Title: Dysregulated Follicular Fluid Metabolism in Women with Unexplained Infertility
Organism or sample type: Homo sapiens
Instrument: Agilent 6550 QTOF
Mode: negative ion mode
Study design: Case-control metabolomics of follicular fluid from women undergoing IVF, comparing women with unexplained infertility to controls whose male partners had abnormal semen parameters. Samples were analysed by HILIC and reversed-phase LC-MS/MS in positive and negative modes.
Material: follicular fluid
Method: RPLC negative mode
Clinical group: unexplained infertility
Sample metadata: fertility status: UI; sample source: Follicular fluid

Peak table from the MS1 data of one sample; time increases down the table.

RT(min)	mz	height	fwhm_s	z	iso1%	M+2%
0.42	272.8996	5.7e2	26	-	-	-
0.42	266.9804	5.2e2	8	-	-	-
0.42	278.9834	3.6e2	12	-	-	-
0.42	191.8122	3.4e2	9	-	-	-
0.43	180.9849	9.3e2	16	-	-	-
0.43	217.8453	7.9e2	21	-	-	-
0.43	159.8550	6.7e2	16	-	-	-
0.43	212.9662	5.3e2	9	-	-	-
0.43	232.9785	4.4e2	16	-	-	-
0.43	250.9888	3.3e2	16	-	-	-
0.45	210.9284	7.8e2	13	-	-	-
0.45	254.7650	4.9e2	25	-	-	-
0.45	190.9904	4.7e2	10	-	-	-
0.45	142.9121	4.1e2	25	-	-	-
0.47	219.0025	4.2e2	13	-	-	-
0.47	173.8387	3.9e2	7	-	-	-
0.47	373.0017	2.5e2	8	-	-	-
0.50	232.9205	1.0e3	6	-	-	-
0.50	266.7912	5.2e2	6	-	-	-
0.50	257.9205	4.9e2	37	-	-	-
0.50	212.8491	4.8e2	11	-	-	-
0.50	186.9940	4.0e2	16	-	-	-
0.52	154.9456	1.3e3	21	-	-	-
0.52	310.9054	5.5e2	11	-	-	-
0.52	186.8690	5.3e2	32	-	-	-
0.52	102.9533	4.2e2	7	-	-	-
0.52	236.9270	4.1e2	12	-	-	-
0.54	177.8415	7.5e2	23	-	-	-
0.54	192.8830	6.6e2	22	-	-	-
0.54	222.8385	6.5e2	31	-	-	-
0.54	204.8202	6.0e2	34	-	-	-
0.54	326.9838	4.1e2	14	-	-	-
0.55	157.9038	6.9e2	41	-	-	-
0.55	260.9244	6.1e2	26	-	-	-
0.55	276.9318	3.1e2	6	-	-	-
0.55	145.8796	2.8e2	10	-	-	-
0.57	152.8793	8.7e2	34	-	-	-
0.57	256.9505	6.4e2	21	-	-	-
0.57	202.7984	5.7e2	28	-	-	-
0.57	158.9475	5.0e2	21	-	-	-
0.57	208.8382	3.9e2	9	-	-	-
0.57	256.9816	3.7e2	7	-	-	-
0.57	240.9876	3.3e2	11	-	-	-
0.59	192.9261	7.9e2	27	-	-	-
0.59	250.8959	5.2e2	15	-	-	-
0.59	216.9171	3.5e2	19	-	-	-
0.60	278.9379	5.3e2	5	-	-	-
0.60	265.8448	5.0e2	30	-	-	-
0.60	267.0025	3.6e2	10	-	-	-
0.62	252.9364	5.7e2	24	-	-	-
0.62	228.9867	5.6e2	16	-	-	-
0.62	194.9825	4.9e2	15	-	-	-
0.62	229.8694	4.0e2	18	-	-	-
0.62	202.9915	4.0e2	13	-	-	-
0.64	194.9255	5.3e2	9	-	-	-
0.64	208.9781	3.9e2	8	-	-	-
0.64	278.9882	3.7e2	8	-	-	-
0.64	261.8060	2.6e2	13	-	-	-
0.65	208.9299	1.2e3	42	-	-	-
0.65	103.9173	4.7e2	12	-	-	-
0.65	212.8913	4.5e2	12	-	-	-
0.65	232.9814	3.8e2	28	-	-	-
0.65	126.9989	3.6e2	10	-	-	-
0.67	312.9015	6.2e2	12	-	-	-
0.67	306.9918	4.4e2	21	-	-	-
0.67	179.8398	4.4e2	11	-	-	-
0.67	407.8955	4.1e2	25	-	-	-
0.67	258.9955	4.1e2	13	-	-	-
0.67	236.8905	3.9e2	8	-	-	-
0.67	320.7376	3.7e2	12	-	-	-
0.70	220.9807	5.7e2	31	-	-	-
0.70	250.8981	5.5e2	18	-	-	-
0.70	248.9914	5.4e2	7	-	-	-
0.74	192.9854	1.1e3	21	-	-	-
0.74	254.9824	7.2e2	18	-	-	-
0.74	270.9777	5.2e2	16	-	-	-
0.74	258.8128	5.1e2	8	-	-	-
0.74	226.9887	5.0e2	20	-	-	-
0.74	178.8342	3.8e2	13	-	-	-
0.74	112.9204	2.6e2	10	-	-	-
0.76	266.7955	7.4e2	14	-	-	-
0.76	374.9858	2.4e2	16	-	-	-
0.78	172.8368	2.0e3	14	-	-	-
0.78	154.9440	1.2e3	19	-	-	-
0.78	180.9691	6.0e2	9	-	-	-
0.78	171.0161	5.6e2	29	-	-	-
0.78	296.9457	5.5e2	33	-	-	-
0.78	187.8684	4.7e2	20	-	-	-
0.78	279.8511	4.6e2	20	-	-	-
0.78	166.9900	4.5e2	11	-	-	-
0.78	126.9005	4.0e2	29	-	-	-
0.78	176.9088	3.8e2	11	-	-	-
0.78	176.9926	3.8e2	10	-	-	-
0.78	278.9331	3.5e2	11	-	-	-
0.79	152.8767	7.4e2	9	-	-	-
0.79	308.9918	5.1e2	9	-	-	-
0.79	252.9841	4.2e2	20	-	-	-
0.79	262.9908	3.6e2	14	-	-	-
0.81	372.9268	5.8e2	15	-	-	-
0.81	236.9892	4.8e2	20	-	-	-
